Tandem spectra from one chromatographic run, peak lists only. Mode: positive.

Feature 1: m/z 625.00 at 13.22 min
{457.351, 96}; {445.120, 79}; {443.332, 79}; {442.301, 268}; {441.298, 1000}; {429.318, 64}; {429.089, 154}; {371.101, 177}; {356.072, 67}; {355.070, 255}; {341.018, 129}; {281.052, 93}; {279.094, 225}; {267.000, 61}; {207.034, 64}; {201.046, 227}; {149.024, 154}; {100.076, 151}

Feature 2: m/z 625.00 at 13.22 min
{457.350, 95}; {445.119, 106}; {443.330, 85}; {442.301, 258}; {441.298, 1000}; {429.088, 197}; {371.102, 233}; {356.070, 85}; {355.070, 315}; {341.018, 177}; {281.051, 134}; {279.093, 224}; {266.999, 84}; {223.064, 91}; {207.033, 78}; {201.047, 234}; {149.024, 176}; {100.076, 146}

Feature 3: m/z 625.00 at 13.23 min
{457.350, 86}; {445.121, 124}; {443.330, 93}; {442.301, 245}; {441.298, 1000}; {429.089, 214}; {371.101, 266}; {356.071, 102}; {355.070, 334}; {341.018, 212}; {281.051, 140}; {279.094, 239}; {267.000, 91}; {223.065, 100}; {207.033, 87}; {201.047, 232}; {149.024, 180}; {100.076, 136}

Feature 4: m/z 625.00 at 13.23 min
{445.121, 141}; {443.329, 103}; {442.302, 253}; {441.298, 1000}; {429.089, 239}; {371.102, 296}; {356.072, 106}; {355.070, 360}; {341.019, 230}; {340.358, 137}; {281.051, 153}; {279.093, 246}; {267.000, 101}; {223.064, 108}; {207.033, 105}; {201.047, 246}; {149.024, 184}; {100.076, 151}

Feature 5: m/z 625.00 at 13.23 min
{571.362, 90}; {445.120, 118}; {443.332, 89}; {442.302, 262}; {441.298, 1000}; {429.088, 211}; {371.101, 265}; {356.070, 99}; {355.069, 332}; {341.018, 194}; {340.358, 392}; {281.052, 136}; {279.094, 255}; {267.000, 91}; {207.033, 98}; {201.047, 232}; {149.024, 204}; {100.076, 148}

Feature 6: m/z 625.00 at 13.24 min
{571.361, 144}; {457.350, 90}; {445.120, 99}; {443.331, 90}; {442.301, 260}; {441.298, 1000}; {429.089, 171}; {371.102, 231}; {355.070, 274}; {341.361, 186}; {341.018, 175}; {340.358, 892}; {281.052, 121}; {279.094, 252}; {267.000, 83}; {201.047, 248}; {149.024, 205}; {100.076, 155}

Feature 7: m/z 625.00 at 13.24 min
{571.362, 100}; {457.350, 46}; {445.121, 45}; {443.332, 54}; {442.301, 149}; {441.298, 559}; {429.089, 74}; {371.101, 94}; {366.373, 50}; {355.070, 119}; {341.361, 230}; {341.017, 67}; {340.358, 1000}; {284.295, 67}; {279.094, 163}; {201.047, 145}; {149.024, 125}; {100.076, 83}

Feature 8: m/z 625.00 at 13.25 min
{571.361, 64}; {442.301, 82}; {441.298, 319}; {366.373, 85}; {355.070, 47}; {341.361, 224}; {340.358, 1000}; {284.295, 103}; {279.094, 88}; {201.046, 90}; {149.024, 72}; {100.076, 52}

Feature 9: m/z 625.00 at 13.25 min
{571.361, 44}; {442.302, 60}; {441.298, 244}; {367.377, 35}; {366.373, 147}; {341.361, 227}; {340.358, 1000}; {285.299, 31}; {284.295, 178}; {279.094, 60}; {201.046, 59}; {149.023, 57}; {100.076, 38}

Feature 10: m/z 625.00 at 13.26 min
{571.360, 36}; {442.301, 57}; {441.298, 213}; {367.376, 63}; {366.373, 259}; {341.361, 230}; {340.357, 1000}; {285.299, 56}; {284.295, 300}; {279.094, 47}; {201.047, 54}; {149.023, 53}; {100.076, 31}

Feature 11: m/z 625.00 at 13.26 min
{442.302, 58}; {441.298, 228}; {367.377, 110}; {366.373, 424}; {341.361, 238}; {340.358, 1000}; {285.299, 95}; {284.295, 502}; {279.094, 52}; {201.046, 51}; {149.023, 56}; {100.076, 31}

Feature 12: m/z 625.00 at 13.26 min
{442.301, 68}; {441.298, 267}; {367.377, 178}; {366.374, 734}; {341.361, 227}; {340.358, 1000}; {285.299, 159}; {284.295, 821}; {279.094, 54}; {201.047, 52}; {149.023, 64}; {100.076, 37}

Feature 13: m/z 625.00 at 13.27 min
{474.392, 44}; {442.302, 69}; {441.298, 266}; {367.377, 236}; {366.373, 883}; {341.361, 159}; {340.358, 709}; {285.299, 196}; {284.295, 1000}; {279.094, 54}; {201.047, 59}; {149.023, 62}; {100.076, 40}

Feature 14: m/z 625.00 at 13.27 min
{474.392, 70}; {442.302, 65}; {441.298, 250}; {367.377, 223}; {366.373, 886}; {341.361, 95}; {340.358, 406}; {285.299, 193}; {284.295, 1000}; {279.094, 52}; {201.047, 56}; {149.023, 63}; {100.076, 36}

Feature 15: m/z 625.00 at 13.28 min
{475.395, 30}; {474.392, 110}; {442.301, 66}; {441.298, 257}; {367.377, 227}; {366.373, 904}; {341.361, 55}; {340.358, 245}; {285.299, 184}; {284.295, 1000}; {279.094, 57}; {210.149, 42}; {201.046, 62}; {149.023, 68}; {100.076, 36}

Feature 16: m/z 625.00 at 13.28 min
{475.395, 44}; {474.392, 173}; {443.331, 32}; {442.302, 84}; {441.298, 321}; {367.377, 221}; {366.373, 910}; {341.361, 34}; {340.358, 152}; {285.298, 187}; {284.295, 1000}; {279.094, 77}; {210.149, 68}; {201.046, 77}; {149.023, 86}; {100.076, 53}

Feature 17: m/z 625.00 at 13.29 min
{494.252, 31}; {475.395, 76}; {474.391, 270}; {443.332, 45}; {442.302, 124}; {441.297, 522}; {367.376, 220}; {366.373, 906}; {340.358, 106}; {285.298, 187}; {284.295, 1000}; {279.094, 139}; {210.149, 115}; {201.046, 129}; {149.024, 132}; {128.070, 31}; {100.076, 86}

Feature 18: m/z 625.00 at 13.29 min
{494.254, 60}; {475.395, 116}; {474.392, 441}; {443.331, 99}; {442.301, 224}; {441.298, 888}; {429.319, 53}; {419.334, 52}; {367.377, 250}; {366.374, 1000}; {340.358, 88}; {285.299, 187}; {284.295, 980}; {279.094, 242}; {210.149, 215}; {201.047, 244}; {149.023, 261}; {100.076, 161}

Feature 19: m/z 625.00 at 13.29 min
{501.378, 62}; {494.254, 74}; {475.394, 104}; {474.391, 406}; {443.330, 115}; {442.301, 268}; {441.298, 1000}; {429.318, 66}; {419.334, 66}; {367.376, 141}; {366.373, 641}; {285.298, 96}; {284.295, 600}; {279.094, 298}; {210.149, 176}; {201.047, 285}; {149.023, 321}; {100.076, 195}

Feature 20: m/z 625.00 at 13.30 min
{501.378, 63}; {494.253, 74}; {475.394, 65}; {474.391, 235}; {443.331, 124}; {442.301, 255}; {441.298, 1000}; {419.333, 83}; {367.377, 83}; {366.374, 382}; {284.295, 250}; {280.098, 63}; {279.093, 369}; {210.150, 133}; {201.047, 372}; {149.024, 334}; {124.088, 70}; {100.076, 219}

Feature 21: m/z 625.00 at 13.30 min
{501.379, 102}; {474.392, 147}; {457.350, 77}; {443.333, 135}; {442.302, 251}; {441.298, 1000}; {429.318, 85}; {419.335, 87}; {367.378, 83}; {366.373, 348}; {349.346, 121}; {284.295, 110}; {279.094, 391}; {201.047, 366}; {149.024, 360}; {124.087, 80}; {100.076, 242}; {95.086, 77}

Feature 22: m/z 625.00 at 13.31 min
{501.379, 102}; {443.331, 142}; {442.302, 254}; {441.298, 1000}; {429.319, 97}; {419.334, 101}; {367.377, 100}; {366.373, 411}; {349.346, 173}; {331.337, 138}; {279.094, 481}; {201.047, 445}; {149.024, 363}; {135.117, 107}; {109.102, 105}; {100.076, 289}; {97.102, 96}; {95.086, 118}

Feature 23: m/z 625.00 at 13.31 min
{501.379, 114}; {443.334, 164}; {442.302, 238}; {441.299, 1000}; {419.335, 117}; {367.377, 131}; {366.374, 556}; {349.348, 247}; {331.337, 178}; {279.094, 512}; {201.047, 478}; {149.023, 430}; {135.116, 142}; {121.102, 110}; {109.102, 112}; {100.076, 353}; {97.101, 138}; {95.086, 145}

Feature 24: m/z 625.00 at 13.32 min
{621.429, 142}; {501.380, 127}; {443.333, 198}; {442.302, 244}; {441.299, 1000}; {367.377, 141}; {366.374, 581}; {349.347, 252}; {331.337, 191}; {279.093, 594}; {201.046, 586}; {149.024, 421}; {135.117, 161}; {121.101, 127}; {109.102, 134}; {100.076, 338}; {97.102, 157}; {95.086, 154}

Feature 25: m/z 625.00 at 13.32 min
{621.432, 143}; {603.316, 127}; {501.378, 121}; {443.334, 175}; {442.301, 259}; {441.298, 1000}; {429.318, 121}; {419.333, 116}; {366.374, 483}; {349.347, 228}; {331.337, 160}; {279.094, 512}; {201.047, 476}; {149.023, 457}; {135.117, 129}; {100.076, 351}; {97.101, 118}; {95.085, 131}

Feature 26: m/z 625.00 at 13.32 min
{621.432, 156}; {603.315, 108}; {501.378, 136}; {443.331, 181}; {442.302, 236}; {441.298, 1000}; {429.318, 111}; {419.333, 103}; {407.335, 97}; {366.373, 312}; {349.346, 148}; {331.336, 96}; {279.094, 530}; {201.046, 502}; {149.023, 482}; {124.087, 100}; {100.076, 327}; {95.087, 107}

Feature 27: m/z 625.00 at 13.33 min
{621.430, 135}; {615.579, 86}; {603.316, 100}; {501.380, 134}; {459.382, 89}; {443.333, 172}; {442.301, 232}; {441.299, 1000}; {429.317, 92}; {419.335, 103}; {407.332, 97}; {366.373, 214}; {349.347, 84}; {279.094, 489}; {201.047, 475}; {149.023, 469}; {124.088, 92}; {100.076, 317}

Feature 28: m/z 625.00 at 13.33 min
{621.431, 145}; {615.580, 112}; {603.316, 122}; {501.378, 131}; {487.360, 106}; {459.381, 115}; {443.333, 190}; {442.302, 240}; {441.298, 1000}; {429.318, 100}; {419.333, 124}; {366.374, 121}; {318.224, 105}; {279.094, 522}; {201.047, 524}; {149.023, 562}; {124.087, 107}; {100.076, 337}

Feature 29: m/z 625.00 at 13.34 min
{621.431, 163}; {615.581, 122}; {603.316, 121}; {553.383, 113}; {501.378, 156}; {459.381, 107}; {457.350, 109}; {443.334, 177}; {442.301, 249}; {441.298, 1000}; {419.334, 121}; {407.335, 98}; {318.225, 144}; {279.094, 558}; {201.046, 567}; {149.024, 537}; {124.087, 124}; {100.076, 359}

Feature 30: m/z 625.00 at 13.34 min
{621.433, 201}; {615.579, 127}; {603.316, 122}; {553.382, 112}; {501.376, 146}; {493.349, 100}; {443.333, 200}; {442.301, 248}; {441.298, 1000}; {429.316, 100}; {419.334, 129}; {407.334, 125}; {318.225, 149}; {279.094, 567}; {201.046, 516}; {149.024, 539}; {124.088, 105}; {100.076, 356}

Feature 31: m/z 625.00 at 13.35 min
{621.432, 187}; {615.579, 130}; {603.314, 126}; {501.378, 166}; {493.350, 209}; {487.359, 105}; {443.332, 158}; {442.301, 237}; {441.298, 1000}; {419.333, 125}; {327.254, 147}; {318.225, 134}; {280.098, 106}; {279.093, 560}; {201.046, 582}; {149.023, 546}; {124.088, 108}; {100.076, 354}

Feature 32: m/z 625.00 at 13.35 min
{621.432, 263}; {615.581, 141}; {603.317, 134}; {501.377, 145}; {493.351, 367}; {487.361, 106}; {443.334, 233}; {442.302, 240}; {441.299, 1000}; {419.335, 132}; {407.335, 123}; {327.254, 252}; {318.226, 109}; {279.094, 554}; {201.047, 563}; {149.024, 568}; {124.088, 114}; {100.076, 374}

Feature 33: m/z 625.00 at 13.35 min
{621.433, 353}; {615.579, 184}; {603.316, 177}; {501.377, 188}; {494.354, 138}; {493.350, 560}; {443.332, 209}; {442.301, 244}; {441.298, 1000}; {429.319, 123}; {419.334, 136}; {327.253, 389}; {280.099, 118}; {279.094, 686}; {227.201, 123}; {201.047, 697}; {149.024, 536}; {100.076, 374}

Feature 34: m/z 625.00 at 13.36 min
{622.438, 123}; {621.432, 401}; {615.580, 200}; {603.315, 176}; {501.377, 189}; {494.353, 189}; {493.350, 728}; {443.332, 189}; {442.302, 222}; {441.298, 1000}; {419.334, 146}; {407.334, 125}; {327.253, 529}; {279.093, 587}; {227.201, 151}; {201.047, 581}; {149.024, 536}; {100.076, 361}

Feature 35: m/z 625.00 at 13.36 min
{622.437, 166}; {621.433, 563}; {615.580, 232}; {603.315, 195}; {501.378, 237}; {494.353, 225}; {493.350, 986}; {457.351, 136}; {443.333, 202}; {442.301, 223}; {441.298, 1000}; {419.335, 178}; {327.253, 729}; {279.094, 723}; {227.201, 211}; {201.047, 689}; {149.024, 513}; {100.076, 394}

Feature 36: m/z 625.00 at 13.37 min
{622.438, 212}; {621.433, 713}; {615.581, 272}; {603.315, 223}; {501.379, 288}; {494.354, 265}; {493.350, 1000}; {443.332, 261}; {442.303, 226}; {441.298, 925}; {419.333, 164}; {407.335, 142}; {327.253, 752}; {279.093, 768}; {227.200, 226}; {201.047, 759}; {149.023, 449}; {100.076, 376}

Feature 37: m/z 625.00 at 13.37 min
{622.438, 283}; {621.432, 904}; {615.579, 327}; {603.317, 288}; {501.378, 331}; {494.353, 239}; {493.350, 987}; {459.381, 218}; {443.332, 276}; {442.301, 222}; {441.298, 1000}; {419.335, 199}; {327.253, 767}; {279.094, 808}; {227.201, 225}; {201.047, 812}; {149.023, 474}; {100.076, 443}

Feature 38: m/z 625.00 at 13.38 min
{622.438, 298}; {621.433, 1000}; {615.580, 312}; {603.315, 253}; {501.378, 302}; {493.350, 683}; {459.381, 175}; {443.333, 281}; {442.301, 208}; {441.299, 859}; {419.335, 213}; {407.335, 176}; {327.253, 558}; {279.094, 943}; {227.201, 253}; {201.047, 929}; {149.024, 433}; {100.076, 490}

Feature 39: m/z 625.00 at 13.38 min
{622.437, 351}; {621.433, 1000}; {615.580, 322}; {603.316, 261}; {501.376, 304}; {493.350, 388}; {459.382, 179}; {443.332, 272}; {442.304, 213}; {441.299, 832}; {419.335, 189}; {407.333, 166}; {327.254, 369}; {279.094, 861}; {227.200, 225}; {201.047, 865}; {149.023, 411}; {100.076, 464}

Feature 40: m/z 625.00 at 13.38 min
{622.438, 305}; {621.433, 1000}; {615.581, 269}; {603.316, 208}; {501.378, 265}; {493.350, 179}; {443.333, 261}; {442.303, 160}; {441.299, 702}; {419.333, 194}; {407.334, 159}; {327.254, 216}; {280.098, 159}; {279.094, 943}; {227.201, 197}; {201.046, 846}; {149.023, 365}; {100.076, 464}

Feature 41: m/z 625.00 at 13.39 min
{622.436, 286}; {621.432, 916}; {615.579, 241}; {603.315, 173}; {545.406, 154}; {501.379, 236}; {457.350, 153}; {443.332, 274}; {442.303, 151}; {441.299, 656}; {419.332, 185}; {407.333, 152}; {280.098, 172}; {279.093, 937}; {227.201, 268}; {201.047, 1000}; {149.024, 394}; {100.076, 556}

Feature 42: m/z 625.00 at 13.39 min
{622.435, 288}; {621.431, 918}; {615.579, 268}; {603.316, 156}; {501.377, 215}; {457.349, 167}; {443.333, 301}; {441.298, 624}; {429.319, 153}; {419.334, 193}; {409.349, 156}; {280.096, 152}; {279.093, 994}; {227.200, 345}; {201.047, 1000}; {149.023, 391}; {124.087, 168}; {100.076, 584}

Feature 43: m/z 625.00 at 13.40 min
{622.436, 277}; {621.432, 925}; {615.581, 224}; {545.404, 151}; {501.377, 188}; {443.333, 279}; {441.298, 491}; {431.335, 143}; {429.318, 151}; {419.334, 176}; {407.334, 155}; {280.096, 166}; {279.094, 1000}; {227.200, 378}; {201.047, 933}; {149.024, 362}; {124.087, 162}; {100.076, 549}

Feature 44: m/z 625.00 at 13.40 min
{622.437, 308}; {621.433, 947}; {615.581, 179}; {545.403, 145}; {501.377, 140}; {457.350, 143}; {443.334, 265}; {441.299, 468}; {421.350, 131}; {419.334, 172}; {407.333, 147}; {280.098, 171}; {279.094, 1000}; {227.201, 445}; {201.046, 991}; {149.024, 339}; {124.087, 144}; {100.076, 539}

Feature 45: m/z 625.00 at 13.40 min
{622.437, 327}; {621.433, 968}; {615.581, 156}; {545.405, 140}; {501.381, 151}; {443.334, 272}; {441.300, 387}; {429.318, 126}; {421.349, 136}; {419.335, 178}; {409.350, 149}; {280.098, 166}; {279.094, 1000}; {227.201, 465}; {201.047, 896}; {149.024, 344}; {124.087, 146}; {100.076, 532}

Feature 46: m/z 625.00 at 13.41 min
{622.437, 344}; {621.432, 1000}; {615.580, 149}; {545.406, 151}; {457.350, 172}; {443.334, 260}; {441.299, 412}; {429.319, 135}; {419.335, 210}; {409.349, 134}; {407.333, 140}; {280.097, 135}; {279.094, 907}; {227.201, 404}; {201.047, 949}; {149.024, 350}; {124.087, 173}; {100.076, 585}

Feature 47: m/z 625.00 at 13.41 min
{622.435, 338}; {621.433, 1000}; {545.407, 129}; {457.350, 142}; {443.333, 234}; {441.299, 362}; {429.319, 118}; {421.350, 121}; {419.334, 183}; {409.350, 130}; {407.335, 114}; {280.098, 162}; {279.093, 910}; {227.201, 284}; {201.047, 864}; {149.024, 309}; {124.087, 145}; {100.076, 472}

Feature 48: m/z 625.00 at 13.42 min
{622.436, 324}; {621.433, 1000}; {545.406, 132}; {457.352, 125}; {443.333, 241}; {441.299, 302}; {421.350, 138}; {419.336, 149}; {413.325, 108}; {409.350, 111}; {280.098, 135}; {279.093, 808}; {227.201, 220}; {201.046, 836}; {149.024, 266}; {133.087, 108}; {124.088, 124}; {100.076, 508}

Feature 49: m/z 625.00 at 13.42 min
{622.436, 328}; {621.433, 1000}; {545.405, 160}; {457.350, 140}; {443.333, 232}; {441.300, 301}; {429.319, 115}; {421.349, 134}; {419.334, 133}; {409.351, 125}; {407.333, 110}; {280.098, 156}; {279.094, 912}; {227.200, 253}; {201.046, 893}; {149.024, 239}; {124.088, 144}; {100.076, 499}

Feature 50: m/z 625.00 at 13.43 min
{622.437, 300}; {621.433, 1000}; {545.403, 151}; {457.350, 122}; {443.334, 234}; {441.301, 242}; {429.319, 99}; {421.350, 110}; {419.334, 135}; {409.350, 125}; {407.333, 120}; {280.098, 139}; {279.094, 805}; {227.202, 306}; {201.046, 755}; {149.024, 200}; {124.088, 125}; {100.076, 462}

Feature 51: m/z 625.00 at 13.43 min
{622.437, 353}; {621.433, 1000}; {545.403, 140}; {487.363, 127}; {457.349, 118}; {443.333, 245}; {441.299, 232}; {421.349, 146}; {419.336, 188}; {409.348, 122}; {407.335, 133}; {280.098, 139}; {279.094, 875}; {227.200, 470}; {201.047, 923}; {149.024, 207}; {124.087, 126}; {100.076, 584}

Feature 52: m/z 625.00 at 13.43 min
{622.437, 280}; {621.432, 907}; {545.402, 171}; {457.350, 141}; {443.334, 242}; {441.299, 217}; {429.318, 138}; {421.347, 138}; {419.334, 145}; {409.350, 147}; {280.097, 168}; {279.093, 1000}; {227.201, 561}; {201.046, 891}; {149.024, 186}; {133.086, 123}; {124.088, 122}; {100.076, 509}

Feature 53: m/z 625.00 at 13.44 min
{622.437, 274}; {621.433, 874}; {545.406, 190}; {457.349, 180}; {443.333, 310}; {441.300, 264}; {421.349, 181}; {419.332, 186}; {409.350, 177}; {407.333, 142}; {280.097, 152}; {279.094, 1000}; {227.201, 707}; {201.047, 954}; {149.024, 210}; {133.087, 143}; {124.087, 170}; {100.076, 636}

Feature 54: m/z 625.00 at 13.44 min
{622.435, 193}; {621.432, 665}; {545.403, 195}; {457.350, 150}; {443.335, 300}; {441.299, 242}; {421.350, 161}; {419.336, 166}; {409.350, 156}; {407.334, 146}; {280.097, 192}; {279.094, 1000}; {227.201, 691}; {201.047, 984}; {149.024, 224}; {133.087, 159}; {124.087, 164}; {100.076, 670}

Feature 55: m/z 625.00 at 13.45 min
{622.434, 152}; {621.433, 496}; {545.402, 172}; {457.350, 149}; {443.334, 257}; {441.299, 217}; {429.320, 118}; {421.349, 156}; {419.334, 161}; {409.349, 129}; {280.098, 173}; {279.094, 1000}; {227.201, 555}; {201.047, 979}; {149.023, 151}; {133.087, 130}; {124.086, 173}; {100.076, 632}

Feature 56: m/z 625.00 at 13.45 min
{622.439, 128}; {621.433, 437}; {545.403, 168}; {487.362, 127}; {457.350, 171}; {443.334, 271}; {441.300, 192}; {421.351, 174}; {419.335, 146}; {409.350, 153}; {407.334, 133}; {280.096, 173}; {279.094, 1000}; {227.201, 366}; {201.047, 926}; {149.024, 158}; {124.087, 139}; {100.076, 603}

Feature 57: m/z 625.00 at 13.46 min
{621.432, 330}; {545.402, 155}; {457.351, 145}; {443.334, 231}; {441.299, 150}; {429.319, 110}; {421.349, 127}; {419.333, 124}; {413.324, 108}; {409.349, 125}; {280.097, 161}; {279.094, 1000}; {227.201, 246}; {201.046, 900}; {149.023, 123}; {133.086, 97}; {124.087, 130}; {100.076, 498}

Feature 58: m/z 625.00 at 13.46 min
{621.432, 364}; {545.403, 194}; {487.364, 121}; {457.350, 169}; {443.335, 246}; {441.299, 165}; {429.318, 117}; {421.350, 162}; {419.336, 149}; {409.350, 141}; {280.096, 134}; {279.094, 1000}; {227.201, 284}; {201.046, 870}; {149.024, 140}; {133.086, 110}; {124.087, 150}; {100.076, 605}

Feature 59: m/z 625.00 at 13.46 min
{622.439, 113}; {621.431, 354}; {545.402, 175}; {487.360, 111}; {457.351, 140}; {443.334, 256}; {441.300, 172}; {421.349, 141}; {419.334, 150}; {409.350, 130}; {407.335, 112}; {280.097, 153}; {279.094, 1000}; {227.201, 347}; {201.047, 976}; {149.024, 152}; {124.087, 151}; {100.076, 571}

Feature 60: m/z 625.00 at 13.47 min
{621.433, 331}; {545.404, 179}; {488.407, 140}; {457.350, 155}; {443.335, 248}; {441.300, 171}; {429.319, 135}; {421.350, 161}; {419.334, 129}; {409.348, 162}; {280.096, 130}; {279.094, 1000}; {227.201, 423}; {210.149, 156}; {201.047, 965}; {149.023, 139}; {133.087, 130}; {100.076, 593}

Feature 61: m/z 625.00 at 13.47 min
{621.431, 295}; {545.403, 162}; {488.407, 173}; {457.350, 139}; {443.334, 212}; {441.301, 135}; {421.349, 140}; {419.336, 132}; {409.349, 136}; {280.098, 143}; {279.094, 1000}; {227.201, 501}; {210.148, 163}; {201.047, 909}; {149.024, 123}; {133.087, 130}; {124.087, 114}; {100.076, 508}

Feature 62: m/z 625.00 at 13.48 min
{621.434, 322}; {545.404, 159}; {488.408, 263}; {457.350, 166}; {443.335, 241}; {441.301, 141}; {429.318, 123}; {421.349, 158}; {419.337, 134}; {280.097, 183}; {279.094, 1000}; {227.201, 644}; {210.150, 341}; {201.047, 967}; {149.024, 136}; {133.087, 121}; {124.087, 132}; {100.076, 577}

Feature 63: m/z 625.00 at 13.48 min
{621.432, 305}; {589.431, 140}; {545.404, 163}; {488.407, 336}; {457.349, 202}; {443.334, 273}; {441.301, 156}; {421.351, 161}; {419.336, 141}; {280.096, 159}; {279.094, 995}; {227.201, 618}; {210.149, 400}; {201.047, 1000}; {133.087, 126}; {124.087, 157}; {100.076, 630}; {98.985, 142}

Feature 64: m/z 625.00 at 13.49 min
{621.432, 271}; {545.405, 147}; {488.407, 357}; {457.349, 210}; {443.334, 236}; {433.352, 124}; {429.318, 124}; {421.351, 142}; {409.351, 151}; {280.097, 158}; {279.094, 991}; {227.201, 595}; {210.149, 454}; {201.047, 1000}; {149.023, 146}; {124.088, 143}; {100.076, 620}; {98.985, 188}

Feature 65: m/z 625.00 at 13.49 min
{621.431, 178}; {589.431, 138}; {488.407, 431}; {457.348, 303}; {443.334, 284}; {441.301, 145}; {421.349, 154}; {419.333, 142}; {409.350, 152}; {280.097, 161}; {279.094, 948}; {227.201, 445}; {210.148, 513}; {201.047, 1000}; {149.024, 151}; {124.087, 142}; {100.076, 669}; {98.985, 308}

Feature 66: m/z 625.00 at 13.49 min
{621.432, 137}; {488.408, 283}; {457.347, 302}; {443.335, 244}; {441.300, 122}; {421.349, 137}; {419.332, 117}; {409.350, 139}; {355.071, 120}; {280.097, 155}; {279.094, 1000}; {227.200, 251}; {210.149, 403}; {201.046, 980}; {133.086, 120}; {124.087, 115}; {100.076, 582}; {98.984, 348}

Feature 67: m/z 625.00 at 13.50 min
{589.429, 132}; {488.408, 290}; {457.346, 359}; {443.333, 258}; {441.300, 132}; {433.351, 143}; {421.348, 178}; {409.349, 157}; {355.070, 135}; {280.098, 171}; {279.093, 1000}; {227.201, 216}; {210.149, 375}; {201.046, 945}; {133.087, 138}; {124.087, 148}; {100.076, 646}; {98.985, 487}

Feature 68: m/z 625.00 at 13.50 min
{589.430, 148}; {488.408, 184}; {457.346, 363}; {443.334, 271}; {433.350, 147}; {421.349, 139}; {419.334, 130}; {355.071, 151}; {280.098, 162}; {279.094, 1000}; {227.201, 247}; {210.150, 258}; {201.046, 966}; {149.024, 135}; {133.087, 157}; {124.087, 156}; {100.076, 638}; {98.985, 483}

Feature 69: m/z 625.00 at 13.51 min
{589.428, 177}; {457.347, 356}; {443.334, 254}; {433.350, 138}; {429.318, 126}; {421.349, 164}; {409.350, 158}; {280.098, 168}; {279.094, 1000}; {227.201, 286}; {210.149, 155}; {201.047, 921}; {149.024, 158}; {133.087, 129}; {124.087, 144}; {117.092, 131}; {100.076, 610}; {98.984, 423}

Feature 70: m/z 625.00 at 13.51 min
{589.428, 143}; {487.362, 118}; {457.348, 298}; {443.334, 241}; {433.351, 151}; {429.319, 122}; {421.350, 165}; {409.350, 148}; {355.070, 115}; {280.098, 174}; {279.093, 967}; {227.201, 390}; {201.047, 1000}; {149.023, 123}; {133.086, 132}; {124.087, 145}; {100.076, 617}; {98.984, 316}

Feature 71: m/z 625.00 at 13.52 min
{589.429, 157}; {487.362, 121}; {457.350, 250}; {443.333, 233}; {439.376, 136}; {433.349, 147}; {429.318, 120}; {421.348, 160}; {409.350, 129}; {280.097, 159}; {279.093, 1000}; {227.201, 440}; {201.046, 998}; {149.024, 138}; {133.086, 151}; {124.087, 140}; {100.076, 661}; {98.985, 237}

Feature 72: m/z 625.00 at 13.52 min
{589.430, 147}; {457.348, 151}; {443.333, 214}; {439.376, 114}; {433.349, 135}; {421.349, 161}; {419.335, 109}; {409.349, 150}; {280.098, 168}; {279.094, 1000}; {227.201, 454}; {202.051, 104}; {201.047, 981}; {133.086, 133}; {124.087, 126}; {117.091, 112}; {100.076, 589}; {98.985, 144}

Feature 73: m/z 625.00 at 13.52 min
{589.432, 177}; {457.349, 175}; {443.335, 274}; {441.301, 106}; {433.351, 139}; {429.318, 121}; {421.348, 161}; {409.351, 158}; {280.097, 162}; {279.094, 1000}; {227.201, 472}; {201.047, 975}; {175.133, 112}; {149.024, 108}; {133.087, 149}; {124.087, 121}; {117.092, 115}; {100.076, 566}

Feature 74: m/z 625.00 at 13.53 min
{589.429, 165}; {457.351, 156}; {443.335, 218}; {439.375, 101}; {433.350, 132}; {429.317, 105}; {421.350, 159}; {409.349, 140}; {280.098, 166}; {279.094, 974}; {227.202, 395}; {202.051, 106}; {201.047, 1000}; {175.134, 103}; {133.086, 120}; {124.087, 108}; {117.092, 106}; {100.076, 552}

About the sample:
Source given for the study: cover crops
Preparation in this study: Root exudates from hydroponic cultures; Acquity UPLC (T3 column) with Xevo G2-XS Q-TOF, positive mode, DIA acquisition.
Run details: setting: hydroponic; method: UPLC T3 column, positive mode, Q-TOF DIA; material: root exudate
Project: CoverCrop RootExudates LCMS/MS DIA
Keywords: cover crops, root exudates
